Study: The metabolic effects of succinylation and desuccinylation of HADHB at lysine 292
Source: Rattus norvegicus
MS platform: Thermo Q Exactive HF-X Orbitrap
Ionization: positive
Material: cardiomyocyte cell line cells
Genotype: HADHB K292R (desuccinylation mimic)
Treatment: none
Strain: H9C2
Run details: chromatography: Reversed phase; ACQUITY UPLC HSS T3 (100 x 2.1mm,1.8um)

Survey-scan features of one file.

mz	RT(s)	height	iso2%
762.598	346	7.4e5	-
193.159	346	8.1e6	-
95.086	346	7.8e6	-
175.148	346	6.2e6	-
81.070	346	2.2e6	-
165.164	346	1.7e6	-
273.253	346	1.7e6	-
191.106	346	1.5e6	-
149.132	346	1.2e6	-
136.076	346	8.8e5	-
99.081	346	8.8e5	-
156.147	346	8.7e5	-
137.096	346	8.3e5	-
351.214	346	8.0e5	-
183.588	346	7.7e5	-
89.080	346	6.2e5	-
181.122	347	8.5e6	-
109.102	347	6.5e6	-
199.133	347	3.7e6	-
114.017	347	1.9e6	-
279.094	347	1.6e6	-
966.610	347	1.5e6	-
129.091	347	9.3e5	-
350.261	347	8.7e5	-
83.050	347	7.4e5	-
153.091	347	6.7e5	-
371.240	348	3.0e6	-
500.378	348	1.6e6	-
254.248	348	1.4e6	-
133.033	348	1.4e6	-
313.237	348	1.2e6	-
343.787	348	1.1e6	-
399.765	348	9.2e5	-
572.299	348	8.6e5	-
141.091	348	7.6e5	-
174.602	348	7.4e5	-
113.964	348	6.3e5	-
288.253	349	3.7e6	-
181.015	349	3.2e6	-
636.294	349	1.6e6	-
241.105	349	9.3e5	-
170.154	349	9.3e5	-
111.044	349	7.0e5	-
544.408	349	7.0e5	-
244.264	349	9.1e6	-
411.316	349	1.6e6	-
344.262	349	1.1e6	-
240.197	349	9.5e5	-
203.180	349	7.5e5	-
127.076	349	6.7e5	-
132.531	350	9.4e6	-
260.168	350	6.5e6	-
139.988	350	6.2e6	-
735.566	350	1.8e6	-
536.165	350	1.2e6	-
675.540	350	1.1e6	-
500.276	350	1.0e6	-
370.355	350	1.0e6	-
295.227	350	1.0e6	-
295.190	350	9.1e5	-
145.065	351	4.8e6	-
133.530	351	1.6e6	-
198.017	351	1.6e6	-
496.341	351	1.2e6	-
177.091	351	1.1e6	-
537.166	351	7.2e5	-
342.191	352	5.0e6	-
200.996	352	5.0e6	-
368.256	352	2.3e6	-
400.765	352	2.1e6	-
283.188	352	2.0e6	-
219.150	352	1.8e6	-
729.595	352	1.6e6	-
243.196	352	1.1e6	-
387.322	352	8.8e5	-
83.068	352	8.6e5	-
148.061	352	6.7e5	-
219.139	352	6.7e5	-
102.128	352	6.4e5	-
347.299	352	5.3e6	-
168.138	352	3.2e6	-
251.201	352	2.0e6	-
112.896	352	1.6e6	-
202.970	352	1.2e6	-
289.159	352	1.2e6	-
726.548	352	1.0e6	-
445.186	352	1.0e6	-
284.973	352	9.9e5	-
111.541	352	9.8e5	-
522.357	352	9.5e5	-
310.113	352	9.4e5	-
777.566	352	7.7e5	-
106.050	352	6.8e5	-
153.077	352	6.6e5	-
266.088	353	6.3e6	-
269.211	353	5.8e6	-
249.059	353	5.0e6	-
278.175	353	4.5e6	-
272.222	353	4.2e6	-
254.211	353	4.2e6	-
